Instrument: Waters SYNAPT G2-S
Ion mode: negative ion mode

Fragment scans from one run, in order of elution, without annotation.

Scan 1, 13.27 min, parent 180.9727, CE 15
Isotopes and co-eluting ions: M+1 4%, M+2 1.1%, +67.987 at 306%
[124.9495,100.0] | [155.3206,50.0]

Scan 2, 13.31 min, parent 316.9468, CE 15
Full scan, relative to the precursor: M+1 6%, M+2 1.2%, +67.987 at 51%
[96.9212,15.0] | [112.9841,100.0] | [138.0248,27.1] | [179.1295,16.8] | [191.0563,22.4]

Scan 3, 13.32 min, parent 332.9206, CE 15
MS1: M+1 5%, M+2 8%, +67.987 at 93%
[87.0333,41.6] | [95.9520,48.3] | [96.9626,43.3] | [105.0460,46.7] | [112.9834,100.0] | [152.0285,55.0] | [195.0423,60.0] | [211.0610,25.0] | [213.0795,25.0] | [236.0974,25.0] | [254.0174,53.3] | [267.0066,55.0] | [294.1335,35.0]

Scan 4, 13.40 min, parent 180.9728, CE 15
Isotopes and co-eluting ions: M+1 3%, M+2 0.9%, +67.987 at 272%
[63.3414,70.4] | [63.4416,55.6] | [83.3872,100.0] | [125.9546,72.9]

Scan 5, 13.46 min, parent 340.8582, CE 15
[96.9605,22.8] | [100.9487,33.3] | [102.9317,21.8] | [102.9499,100.0] | [103.9113,17.9] | [103.9496,47.4] | [104.9274,65.4] | [118.8930,21.8] | [119.9280,19.2] | [134.9113,19.2] | [146.9214,25.6] | [148.8241,20.5] | [148.8696,57.7] | [148.8988,23.1] | [156.0108,24.4] | [166.8620,17.9] | [166.9088,54.0] | [166.9138,53.8] | [177.8716,25.6] | [180.9145,52.6] | [183.0112,21.8] | [190.9304,26.9] | [197.8770,19.2] | [204.8358,47.4] | [206.8511,64.1] | [210.8689,24.4] | [212.8803,37.2] | [213.1172,19.2] | [227.8732,19.2] | [228.8752,19.2] | [235.2985,35.9] | [237.8436,25.6] | [247.8224,20.5] | [263.0525,30.8] | [280.8317,26.9] | [290.7946,33.3]

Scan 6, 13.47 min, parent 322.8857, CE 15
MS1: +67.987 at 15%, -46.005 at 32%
[102.9313,12.6] | [102.9474,11.1] | [118.9675,13.1] | [119.0517,28.2] | [129.8709,10.4] | [130.9389,10.1] | [130.9659,79.5] | [131.9771,12.0] | [132.9053,14.1] | [132.9297,16.6] | [146.9400,12.1] | [146.9595,49.8] | [149.8721,15.6] | [165.8685,17.1] | [167.8591,11.1] | [169.8593,33.2] | [169.8765,13.6] | [170.8381,12.6] | [173.8712,26.7] | [174.9512,26.0] | [174.9576,74.4] | [183.0089,100.0] | [183.0138,51.0] | [184.0137,28.2] | [188.8569,13.1] | [190.8781,12.6] | [193.8358,18.6] | [197.0255,30.2] | [215.8673,21.6] | [236.8580,16.6] | [239.0747,20.6] | [243.8343,12.1] | [247.9571,10.6] | [259.2093,13.1] | [280.9776,22.7] | [289.7742,10.6]

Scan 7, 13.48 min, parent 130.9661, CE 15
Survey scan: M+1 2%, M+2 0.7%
[58.1195,100.0]

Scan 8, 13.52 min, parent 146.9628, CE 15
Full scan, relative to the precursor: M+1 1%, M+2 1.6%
[100.9323,60.0] | [102.9744,100.0]

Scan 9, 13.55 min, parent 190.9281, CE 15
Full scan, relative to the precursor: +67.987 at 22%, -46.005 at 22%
[76.9695,14.9] | [99.9257,22.9] | [150.9131,19.6] | [158.8462,100.0] | [158.8511,30.9] | [160.8402,30.5] | [161.8943,14.9] | [162.8406,19.0] | [166.1640,20.3]

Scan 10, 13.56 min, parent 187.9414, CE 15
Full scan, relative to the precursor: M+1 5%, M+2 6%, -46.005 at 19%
[99.9268,31.6] | [102.9496,67.8] | [107.0503,100.0] | [107.0548,83.1] | [146.9221,92.6] | [168.8579,24.6] | [168.8650,90.7]

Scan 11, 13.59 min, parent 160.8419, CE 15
[143.8893,100.0]

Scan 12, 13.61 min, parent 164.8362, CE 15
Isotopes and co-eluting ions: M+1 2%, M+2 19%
[61.4859,33.3] | [117.5934,46.3] | [122.0402,100.0] | [148.8997,37.0]

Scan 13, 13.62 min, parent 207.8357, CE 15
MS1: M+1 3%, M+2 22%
[101.9380,39.7] | [102.9520,28.6] | [118.9401,100.0] | [127.8692,23.8] | [149.9104,25.4]

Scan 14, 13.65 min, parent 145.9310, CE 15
[99.9237,100.0]

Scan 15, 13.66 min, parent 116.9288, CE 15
[116.9267,100.0]

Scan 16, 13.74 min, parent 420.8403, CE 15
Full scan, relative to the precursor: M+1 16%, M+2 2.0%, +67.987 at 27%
[91.9133,12.2] | [102.9481,69.0] | [146.8840,20.9] | [146.9033,11.2] | [146.9402,67.2] | [149.8380,11.2] | [149.9064,43.8] | [150.9134,16.1] | [151.9238,58.4] | [169.9352,10.2] | [172.8638,11.2] | [174.8789,24.3] | [201.8647,13.1] | [204.8325,15.6] | [206.8498,100.0] | [218.8497,14.1] | [218.8699,72.1] | [221.8732,11.7] | [222.8454,25.3] | [226.8767,10.2] | [233.8345,10.7] | [234.8460,15.1] | [239.9043,20.4] | [245.8757,10.2] | [250.8405,32.1] | [251.8431,12.7] | [261.8383,10.7] | [261.8867,20.9] | [266.8307,34.6] | [266.8608,10.2] | [287.8465,24.8] | [302.0526,10.2] | [308.8189,16.1] | [308.8863,14.6] | [321.9565,12.7] | [331.8070,13.6]

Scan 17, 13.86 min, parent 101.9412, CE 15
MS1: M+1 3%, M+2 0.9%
[75.0786,100.0]

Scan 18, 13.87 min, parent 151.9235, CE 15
[148.8982,100.0]

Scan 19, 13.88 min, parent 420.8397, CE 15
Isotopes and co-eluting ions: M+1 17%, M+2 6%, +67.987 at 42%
[83.9309,12.0] | [103.9512,17.0] | [128.8718,11.2] | [129.8767,12.1] | [130.8892,73.5] | [130.9142,16.6] | [146.9393,62.2] | [148.9004,8.7] | [149.9080,64.1] | [150.9107,15.3] | [150.9166,11.5] | [151.9005,8.3] | [151.9238,55.4] | [151.9307,12.6] | [172.8616,16.2] | [174.8788,100.0] | [190.8755,15.1] | [195.9133,62.2] | [196.9148,13.6] | [204.8553,17.0] | [206.8490,51.7] | [206.8528,29.2] | [210.8843,10.9] | [218.8667,32.4] | [222.8455,24.5] | [223.8738,12.4] | [248.8475,12.8] | [250.8311,8.7] | [250.8427,66.0] | [262.8369,14.3] | [262.8554,10.5] | [287.7632,13.2] | [298.8083,9.0] | [315.7604,10.2] | [352.8602,17.3] | [376.8609,12.1]

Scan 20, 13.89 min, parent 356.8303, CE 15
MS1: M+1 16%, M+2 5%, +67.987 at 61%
[86.9733,3.6] | [127.9573,5.9] | [132.9034,17.1] | [132.9079,7.1] | [148.8989,14.9] | [149.9011,3.6] | [150.9166,14.9] | [152.8952,8.1] | [155.9519,8.1] | [166.9089,14.2] | [168.8963,3.8] | [201.8881,3.8] | [203.8294,14.9] | [204.8352,3.8] | [205.8426,4.7] | [206.8501,100.0] | [206.9704,3.6] | [207.8515,6.7] | [208.8554,8.3] | [208.8649,3.8] | [209.8732,5.0] | [220.8315,4.5] | [221.8378,7.9] | [222.8413,5.0] | [223.8362,3.6] | [224.8226,4.5] | [224.8611,5.9] | [225.8701,5.4] | [227.8509,9.7] | [228.8568,3.6] | [228.8853,5.6] | [250.8532,4.3] | [258.7892,3.6] | [266.8161,7.9] | [266.8679,7.0] | [268.8573,5.9]

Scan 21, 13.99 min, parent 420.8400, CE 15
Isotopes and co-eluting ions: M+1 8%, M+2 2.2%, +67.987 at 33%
[58.9594,33.7] | [91.9116,8.2] | [107.0504,9.5] | [125.8723,8.2] | [130.8906,100.0] | [131.8963,27.2] | [132.1326,15.1] | [144.0412,18.2] | [146.9361,15.6] | [146.9402,10.7] | [148.8651,10.8] | [149.9063,65.2] | [151.9229,82.1] | [172.8613,17.7] | [173.8658,9.5] | [174.8755,27.1] | [174.8809,58.9] | [187.0108,11.2] | [195.9137,29.8] | [204.8560,27.2] | [206.8473,34.8] | [206.8538,14.5] | [218.8698,44.9] | [219.9021,11.2] | [222.8421,9.0] | [222.8470,14.1] | [231.1248,17.7] | [233.8246,12.1] | [239.9002,12.9] | [239.9093,26.4] | [240.9008,11.7] | [250.8320,8.9] | [250.8396,15.0] | [262.8617,11.2] | [267.8545,12.1] | [294.8304,16.4]

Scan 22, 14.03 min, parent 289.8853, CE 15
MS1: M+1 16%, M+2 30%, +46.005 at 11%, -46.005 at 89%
[136.9367,40.7] | [147.8896,19.8] | [155.9464,51.9] | [165.9020,34.6] | [198.9241,18.5] | [207.8580,42.0] | [208.8546,19.8] | [208.8654,30.8] | [208.8709,21.1] | [209.8710,52.8] | [209.8766,96.5] | [223.9711,24.7] | [224.8708,22.2] | [225.8675,77.8] | [227.8598,27.1] | [227.8834,100.0] | [245.8698,19.8]

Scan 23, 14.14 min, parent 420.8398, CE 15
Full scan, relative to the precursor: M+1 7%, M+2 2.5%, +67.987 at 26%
[102.9469,20.0] | [118.9416,27.9] | [130.8864,12.1] | [132.9089,23.0] | [146.9381,15.8] | [146.9625,25.5] | [149.9056,27.5] | [149.9099,27.6] | [151.9219,73.3] | [164.9151,18.2] | [166.9116,16.4] | [174.8786,27.8] | [175.8807,11.3] | [195.9119,27.9] | [196.9116,33.9] | [201.8780,15.1] | [206.8483,100.0] | [218.8533,10.9] | [218.8664,29.1] | [219.2380,10.3] | [221.8437,12.7] | [223.8445,26.7] | [234.8217,25.5] | [234.8468,20.6] | [239.9022,64.8] | [240.8292,18.8] | [241.2151,15.1] | [248.8397,15.8] | [250.8337,30.0] | [250.8430,13.7] | [262.8583,15.1] | [267.8542,13.3] | [278.8235,14.6] | [290.8794,15.1] | [294.8316,13.3] | [331.8196,10.9]

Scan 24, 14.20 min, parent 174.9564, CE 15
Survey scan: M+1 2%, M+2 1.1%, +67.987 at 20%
[102.9709,100.0]

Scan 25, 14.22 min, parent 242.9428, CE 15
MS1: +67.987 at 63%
[87.1117,23.9] | [130.9645,47.9] | [134.9017,28.2] | [138.0941,54.9] | [151.8942,81.7] | [152.8985,33.8] | [207.8588,100.0] | [208.8625,85.9] | [223.8574,28.2] | [226.8770,49.3]

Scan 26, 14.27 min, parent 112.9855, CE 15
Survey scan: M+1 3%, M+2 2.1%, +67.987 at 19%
[64.2166,100.0] | [99.9266,50.0]

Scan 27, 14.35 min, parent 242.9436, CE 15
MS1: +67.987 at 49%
[130.9672,80.7] | [150.8949,61.3] | [151.8642,45.2] | [164.8967,61.3] | [187.0049,90.3] | [223.8593,100.0]

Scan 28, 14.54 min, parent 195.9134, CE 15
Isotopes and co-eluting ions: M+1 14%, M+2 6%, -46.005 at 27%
[131.8954,100.0]

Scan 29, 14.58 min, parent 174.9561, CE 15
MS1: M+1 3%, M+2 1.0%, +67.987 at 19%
[130.9684,100.0]

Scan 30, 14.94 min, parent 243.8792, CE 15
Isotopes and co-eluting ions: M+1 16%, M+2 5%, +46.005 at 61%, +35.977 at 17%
[130.9636,36.3] | [151.9031,65.3] | [207.8583,32.2] | [207.8644,100.0] | [208.8553,55.4]

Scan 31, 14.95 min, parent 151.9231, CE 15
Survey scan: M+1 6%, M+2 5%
[148.9029,100.0]

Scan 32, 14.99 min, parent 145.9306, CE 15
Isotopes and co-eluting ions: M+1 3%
[121.0328,100.0]
